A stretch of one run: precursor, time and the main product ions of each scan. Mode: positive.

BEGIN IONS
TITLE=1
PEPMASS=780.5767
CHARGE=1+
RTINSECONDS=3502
389.392 18
390.362 88
391.314 100
392.285 42
639.638 69
761.889 4
762.678 24
END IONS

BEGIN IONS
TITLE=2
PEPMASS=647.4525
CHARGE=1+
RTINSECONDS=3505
385.227 4
423.171 8
479.225 22
479.276 24
535.271 25
535.338 100
591.351 22
END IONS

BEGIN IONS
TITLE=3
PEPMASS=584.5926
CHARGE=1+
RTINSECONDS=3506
270.299 5
284.307 9
296.351 38
299.330 9
312.326 5
394.486 6
408.498 11
422.496 6
426.444 5
436.511 5
440.487 15
454.501 17
468.517 16
482.544 13
496.553 14
506.617 5
510.570 14
522.597 5
524.597 15
538.607 15
548.639 5
566.640 100
END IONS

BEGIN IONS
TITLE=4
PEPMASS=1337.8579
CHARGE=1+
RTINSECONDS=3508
366.066 25
552.375 14
630.662 64
646.759 15
648.789 35
770.739 100
772.729 97
786.716 15
812.669 17
850.913 16
909.137 15
954.984 61
971.753 31
972.707 36
1116.838 73
1134.876 64
1174.318 16
1176.068 37
1184.896 18
1257.149 15
1286.394 14
1319.971 94
END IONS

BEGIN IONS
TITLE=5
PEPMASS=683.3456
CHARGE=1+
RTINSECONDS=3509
291.321 12
309.335 74
340.046 21
537.596 4
627.506 7
666.244 100
END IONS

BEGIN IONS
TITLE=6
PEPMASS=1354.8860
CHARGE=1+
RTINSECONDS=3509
296.174 10
568.652 11
746.628 33
747.755 48
770.651 55
771.647 56
773.701 9
784.782 14
786.681 100
787.700 48
788.707 62
789.782 43
972.805 8
1056.849 8
1064.231 9
1115.090 9
1225.268 10
1306.403 12
1316.586 23
1319.314 9
1320.066 7
1336.891 21
END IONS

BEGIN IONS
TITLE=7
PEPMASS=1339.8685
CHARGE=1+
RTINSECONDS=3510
568.667 7
760.777 5
771.623 7
772.646 100
773.843 6
774.637 9
788.591 5
800.736 10
801.816 5
1118.651 8
1136.801 7
1178.207 5
1322.041 17
END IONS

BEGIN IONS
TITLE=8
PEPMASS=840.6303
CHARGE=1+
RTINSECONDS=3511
184.022 100
185.057 23
186.042 9
655.596 67
END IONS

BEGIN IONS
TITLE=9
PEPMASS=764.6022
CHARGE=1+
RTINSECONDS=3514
184.105 100
185.070 28
186.087 10
END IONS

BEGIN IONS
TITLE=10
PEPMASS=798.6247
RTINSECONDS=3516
184.064 100
185.045 18
186.042 5
657.596 9
755.534 26
END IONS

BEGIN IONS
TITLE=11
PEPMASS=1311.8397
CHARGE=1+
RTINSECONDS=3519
311.377 30
566.755 13
567.771 12
569.668 10
605.045 7
744.839 6
746.115 9
746.775 98
747.805 100
753.845 7
760.661 9
772.798 20
773.724 10
788.823 16
789.733 20
796.976 6
923.979 6
929.885 10
971.822 5
1294.307 9
1295.178 37
1296.096 15
END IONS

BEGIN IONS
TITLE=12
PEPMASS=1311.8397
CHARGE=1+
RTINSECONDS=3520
524.652 5
566.784 5
744.805 6
746.680 100
747.612 4
772.758 15
774.881 7
788.743 35
928.935 6
946.894 6
1293.889 11
END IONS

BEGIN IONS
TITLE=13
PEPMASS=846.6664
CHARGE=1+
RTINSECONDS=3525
184.043 35
660.759 5
661.711 47
705.673 100
787.654 19
788.715 38
END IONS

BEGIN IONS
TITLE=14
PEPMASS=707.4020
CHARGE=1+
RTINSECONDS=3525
184.075 6
322.044 34
333.407 27
351.379 100
566.733 8
688.924 7
690.330 73
END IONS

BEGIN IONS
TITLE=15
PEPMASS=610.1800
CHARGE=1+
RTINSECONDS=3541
147.065 4
149.044 14
221.083 32
239.094 9
266.998 12
281.050 20
285.008 20
299.060 13
355.068 100
400.983 15
415.035 11
418.993 5
END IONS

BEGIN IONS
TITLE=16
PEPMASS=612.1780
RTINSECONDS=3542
149.044 13
221.083 26
222.084 8
223.079 11
239.094 8
264.267 5
266.998 5
281.050 13
282.050 6
283.047 10
285.008 10
286.008 4
287.005 7
299.060 8
301.057 7
355.068 58
356.069 38
357.066 100
402.981 13
415.035 4
417.033 11
491.052 5
END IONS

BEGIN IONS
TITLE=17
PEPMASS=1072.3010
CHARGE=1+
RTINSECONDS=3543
255.275 34
281.140 34
283.340 35
355.136 66
356.089 41
360.205 11
371.202 37
429.235 23
430.020 17
445.201 22
446.137 16
503.204 45
504.276 28
578.083 19
1029.048 14
1035.977 13
1036.669 26
1037.691 59
1038.481 100
1043.345 35
1054.794 14
1055.893 46
END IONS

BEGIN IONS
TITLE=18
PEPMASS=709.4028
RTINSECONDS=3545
266.295 6
322.067 16
323.113 13
324.180 14
333.283 13
334.394 13
351.312 56
352.327 33
353.349 43
563.570 7
585.665 6
653.477 11
691.475 25
692.444 100
END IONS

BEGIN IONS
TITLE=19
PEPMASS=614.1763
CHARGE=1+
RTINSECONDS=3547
149.044 16
151.041 9
221.083 25
222.084 12
223.080 31
241.091 9
268.995 12
281.050 11
283.047 19
285.008 10
286.009 8
287.005 16
301.057 15
355.069 20
356.068 25
357.066 100
358.066 43
359.064 61
402.979 11
404.978 13
417.031 8
419.031 11
END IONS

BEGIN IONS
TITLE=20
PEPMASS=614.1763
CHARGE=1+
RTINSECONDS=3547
283.064 4
355.053 19
356.083 26
357.113 100
358.067 46
359.065 66
373.119 6
581.129 11
597.059 9
END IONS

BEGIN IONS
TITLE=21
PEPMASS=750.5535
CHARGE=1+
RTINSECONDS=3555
184.013 20
185.229 6
330.404 6
361.235 12
364.398 30
386.442 8
387.359 28
388.155 7
390.265 73
392.300 4
565.613 9
607.583 63
608.714 17
609.676 100
626.652 5
627.704 7
652.733 5
663.599 68
664.583 21
707.659 48
731.799 7
732.740 37
END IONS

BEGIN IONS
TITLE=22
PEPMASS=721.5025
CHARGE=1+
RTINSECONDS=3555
184.079 59
185.151 11
579.602 17
580.644 50
581.635 100
607.623 4
663.479 73
704.387 6
705.493 11
END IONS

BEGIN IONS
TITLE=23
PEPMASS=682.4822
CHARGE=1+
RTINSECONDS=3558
350.842 5
411.295 10
549.476 18
552.119 6
595.669 5
626.812 7
646.594 8
647.662 5
664.726 35
665.510 100
674.014 7
END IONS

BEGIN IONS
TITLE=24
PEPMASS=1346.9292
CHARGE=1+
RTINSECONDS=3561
638.600 18
639.663 32
656.775 20
657.734 54
664.070 4
762.723 11
763.653 9
819.787 17
859.850 5
981.588 56
1142.781 19
1143.931 100
1144.712 7
1184.833 9
1243.773 4
1328.950 12
1330.087 5
END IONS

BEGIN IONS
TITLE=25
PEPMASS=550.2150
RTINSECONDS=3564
147.065 9
149.044 23
207.031 11
221.083 100
225.042 26
239.094 29
264.267 12
265.271 15
281.050 23
295.102 36
299.061 14
355.069 9
369.120 25
END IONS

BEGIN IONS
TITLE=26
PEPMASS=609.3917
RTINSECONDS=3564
440.205 6
441.207 9
495.266 5
496.267 43
497.270 100
552.329 15
553.333 75
609.396 15
END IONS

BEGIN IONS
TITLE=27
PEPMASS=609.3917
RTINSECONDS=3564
281.099 5
355.115 100
371.160 5
497.352 6
552.489 21
553.436 89
577.183 5
591.706 5
END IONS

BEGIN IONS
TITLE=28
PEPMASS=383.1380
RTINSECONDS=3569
327.077 100
328.080 10
383.139 25
END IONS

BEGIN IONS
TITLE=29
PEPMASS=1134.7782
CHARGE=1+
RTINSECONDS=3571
612.722 4
630.675 58
648.692 11
792.781 5
810.694 4
954.930 17
972.824 12
1116.877 100
END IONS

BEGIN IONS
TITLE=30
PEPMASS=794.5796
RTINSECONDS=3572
184.070 22
613.768 4
653.638 100
734.647 6
735.722 6
750.692 5
751.698 15
END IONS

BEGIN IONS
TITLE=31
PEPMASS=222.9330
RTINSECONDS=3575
147.091 11
163.189 36
177.038 12
187.199 18
205.205 100
214.198 19
221.084 17
END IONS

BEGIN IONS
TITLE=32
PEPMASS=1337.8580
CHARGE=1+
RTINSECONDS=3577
424.001 55
528.341 19
605.669 11
612.941 32
631.222 10
766.408 21
786.192 30
954.777 42
971.789 24
973.635 46
990.833 17
1135.012 66
1151.107 23
1174.765 11
1302.272 12
1305.324 29
1320.011 100
END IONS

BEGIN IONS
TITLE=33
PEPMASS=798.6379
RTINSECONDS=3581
184.071 100
655.678 5
656.709 16
657.684 69
END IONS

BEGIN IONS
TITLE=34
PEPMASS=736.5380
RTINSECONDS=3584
184.072 100
185.076 21
186.076 7
227.199 7
228.203 5
266.283 37
292.298 4
294.313 11
551.324 8
607.386 8
END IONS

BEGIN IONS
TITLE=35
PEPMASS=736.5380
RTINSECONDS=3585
184.052 77
185.076 17
186.055 4
227.244 22
228.171 11
266.280 36
283.237 8
284.324 9
294.287 11
311.254 7
551.618 7
595.632 11
663.474 100
701.755 6
718.737 4
719.609 9
END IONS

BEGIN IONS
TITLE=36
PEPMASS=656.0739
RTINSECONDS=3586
145.146 15
147.191 8
175.132 7
201.252 14
237.167 7
267.319 7
297.360 7
325.296 8
341.332 40
342.309 12
353.400 7
367.371 17
369.281 9
371.243 40
372.430 7
529.526 7
599.449 23
600.741 9
619.886 8
637.684 100
638.676 45
639.698 13
END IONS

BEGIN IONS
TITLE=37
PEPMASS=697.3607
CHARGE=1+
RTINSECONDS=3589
305.331 19
323.357 100
340.039 25
680.231 90
END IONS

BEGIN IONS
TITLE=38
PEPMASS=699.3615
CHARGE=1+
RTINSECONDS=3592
323.333 66
324.372 26
325.398 42
340.024 8
341.150 4
342.105 14
681.322 17
682.347 100
END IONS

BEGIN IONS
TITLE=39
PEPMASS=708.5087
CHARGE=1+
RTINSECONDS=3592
495.263 52
551.326 100
607.388 70
663.451 19
END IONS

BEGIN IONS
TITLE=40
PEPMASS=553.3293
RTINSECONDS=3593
440.205 15
441.207 24
496.267 24
497.270 100
553.332 20
END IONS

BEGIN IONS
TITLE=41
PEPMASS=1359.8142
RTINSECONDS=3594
815.760 8
994.939 100
995.977 33
1156.919 81
1157.985 47
1342.127 7
END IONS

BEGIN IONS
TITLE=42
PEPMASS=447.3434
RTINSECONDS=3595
99.100 19
141.118 80
149.014 5
289.144 100
307.198 34
END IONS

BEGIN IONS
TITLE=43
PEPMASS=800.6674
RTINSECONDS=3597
184.091 100
185.066 11
757.564 9
782.748 15
END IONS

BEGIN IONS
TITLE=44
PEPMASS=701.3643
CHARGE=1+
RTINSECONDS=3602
307.286 7
323.323 23
324.402 40
325.341 57
326.339 8
342.146 15
343.045 6
344.048 9
641.882 10
645.697 4
681.976 9
683.321 23
684.342 100
END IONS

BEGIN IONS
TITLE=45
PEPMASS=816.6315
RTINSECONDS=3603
184.081 100
185.067 27
186.070 9
432.372 4
631.678 22
END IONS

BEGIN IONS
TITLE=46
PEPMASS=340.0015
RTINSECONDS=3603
91.008 2
104.016 3
105.024 3
121.019 3
124.022 2
130.991 31
196.982 8
216.989 2
218.984 5
230.021 3
263.010 2
276.042 37
340.003 100
END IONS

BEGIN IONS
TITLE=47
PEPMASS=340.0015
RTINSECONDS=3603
104.102 17
124.093 4
131.036 8
169.141 4
197.084 12
219.071 12
230.174 4
263.012 26
265.333 7
266.309 6
276.065 100
322.331 20
323.390 6
END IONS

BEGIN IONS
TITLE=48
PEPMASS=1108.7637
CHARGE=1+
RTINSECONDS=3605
227.199 100
228.203 5
255.230 46
264.267 5
283.262 17
END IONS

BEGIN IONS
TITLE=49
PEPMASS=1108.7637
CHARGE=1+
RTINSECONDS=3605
227.227 5
255.274 7
604.633 69
622.623 12
766.754 9
784.656 7
928.740 23
946.777 20
1090.734 100
1091.403 5
END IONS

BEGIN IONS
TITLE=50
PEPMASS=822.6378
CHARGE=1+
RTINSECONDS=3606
184.045 63
681.617 100
762.643 5
763.610 18
END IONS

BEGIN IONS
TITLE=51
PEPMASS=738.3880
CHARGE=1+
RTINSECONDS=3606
266.302 26
267.323 38
295.215 10
311.353 33
368.371 19
370.459 10
378.373 47
465.389 8
482.474 45
484.284 7
596.759 10
663.210 16
664.561 22
665.513 13
678.542 12
680.662 8
688.694 7
694.962 10
695.665 100
703.744 10
720.753 60
721.866 12
END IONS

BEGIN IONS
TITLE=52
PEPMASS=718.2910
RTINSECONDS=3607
184.027 51
364.261 6
365.262 7
378.320 10
379.336 12
380.329 5
392.362 5
393.336 5
577.605 100
699.684 11
700.734 14
END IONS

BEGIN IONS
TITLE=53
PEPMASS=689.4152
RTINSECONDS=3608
321.292 4
350.393 5
413.371 5
433.300 6
533.549 4
545.662 5
559.514 4
577.414 6
587.656 6
601.568 9
615.759 8
629.696 18
630.723 6
631.891 9
632.721 13
633.505 65
653.835 13
657.671 5
671.007 23
671.692 100
672.637 19
681.126 8
END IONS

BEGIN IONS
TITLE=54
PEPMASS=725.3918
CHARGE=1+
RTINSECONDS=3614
311.324 9
362.392 8
363.358 54
364.288 100
365.364 23
366.386 11
585.681 8
601.616 6
602.688 7
627.521 7
628.693 28
666.564 11
667.501 9
669.501 35
670.691 19
680.551 6
681.567 10
692.635 6
707.659 25
708.625 71
709.614 18
717.794 9
END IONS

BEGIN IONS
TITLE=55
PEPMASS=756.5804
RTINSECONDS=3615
363.700 6
364.335 57
365.298 69
366.256 30
391.354 14
392.332 36
393.328 34
394.299 7
615.572 100
737.714 4
738.629 27
END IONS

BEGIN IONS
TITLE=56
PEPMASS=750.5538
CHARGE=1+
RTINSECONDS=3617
184.074 66
185.159 7
340.092 15
361.352 7
364.352 67
387.270 18
390.348 67
484.311 9
507.663 10
565.618 15
570.737 7
607.694 6
609.846 24
627.747 6
634.636 8
663.603 100
664.561 11
690.156 5
690.851 12
707.816 5
732.542 26
734.201 7
END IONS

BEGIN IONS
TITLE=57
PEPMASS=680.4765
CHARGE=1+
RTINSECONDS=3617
311.365 38
645.798 9
663.368 100
END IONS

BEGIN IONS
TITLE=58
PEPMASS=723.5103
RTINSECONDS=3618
184.064 54
185.098 19
186.148 11
340.083 10
371.205 12
372.163 10
373.129 19
451.436 5
452.333 6
479.395 5
575.579 5
576.714 11
577.667 4
599.598 15
608.452 10
663.543 21
664.515 100
667.553 98
687.726 5
704.800 17
705.695 31
706.483 48
END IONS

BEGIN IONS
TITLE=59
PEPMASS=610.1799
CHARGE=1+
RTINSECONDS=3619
147.065 5
149.044 20
150.043 6
221.083 36
222.084 17
239.094 11
240.093 6
266.997 14
267.998 10
281.050 19
282.050 16
283.261 5
285.008 25
286.009 19
299.060 13
300.060 12
355.068 64
356.069 100
400.980 9
401.983 17
415.035 5
416.033 12
END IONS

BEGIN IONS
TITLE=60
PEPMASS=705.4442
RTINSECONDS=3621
148.136 5
184.072 100
185.078 11
275.343 6
286.328 8
396.966 6
407.711 7
438.349 6
465.461 8
529.117 6
591.239 7
END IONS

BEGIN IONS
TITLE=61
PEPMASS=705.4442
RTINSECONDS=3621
184.116 37
185.080 4
357.137 5
365.135 4
381.418 6
392.278 25
393.360 22
545.440 4
563.934 7
564.612 37
589.456 6
631.778 5
644.764 4
645.625 11
647.566 10
649.453 13
659.762 8
669.514 15
686.679 14
687.744 100
688.768 17
END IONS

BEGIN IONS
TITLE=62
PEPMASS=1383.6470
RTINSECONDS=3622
302.746 7
655.415 7
698.622 7
798.680 62
799.766 100
800.844 21
802.834 9
814.734 8
815.720 13
875.765 6
1015.000 8
1017.936 14
1019.067 9
1029.704 7
1180.067 19
1180.900 11
1183.262 7
1254.284 11
1307.027 9
1353.616 13
1365.386 22
1366.238 18
END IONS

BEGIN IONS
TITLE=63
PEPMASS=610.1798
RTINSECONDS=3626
149.044 9
221.083 25
239.094 7
266.998 6
281.050 16
285.008 10
299.061 10
355.068 100
400.983 10
415.035 11
END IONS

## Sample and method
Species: Homo sapiens
Mass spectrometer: LTQ Orbitrap Velos
Material: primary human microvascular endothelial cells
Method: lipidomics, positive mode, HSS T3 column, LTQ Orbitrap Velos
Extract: MPLEx chloroform phase (lipids)
Treatment: icMERS-CoV infection
Time: 12 h
Study: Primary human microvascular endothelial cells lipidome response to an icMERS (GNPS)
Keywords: omics, lipidomics, MERS-CoV
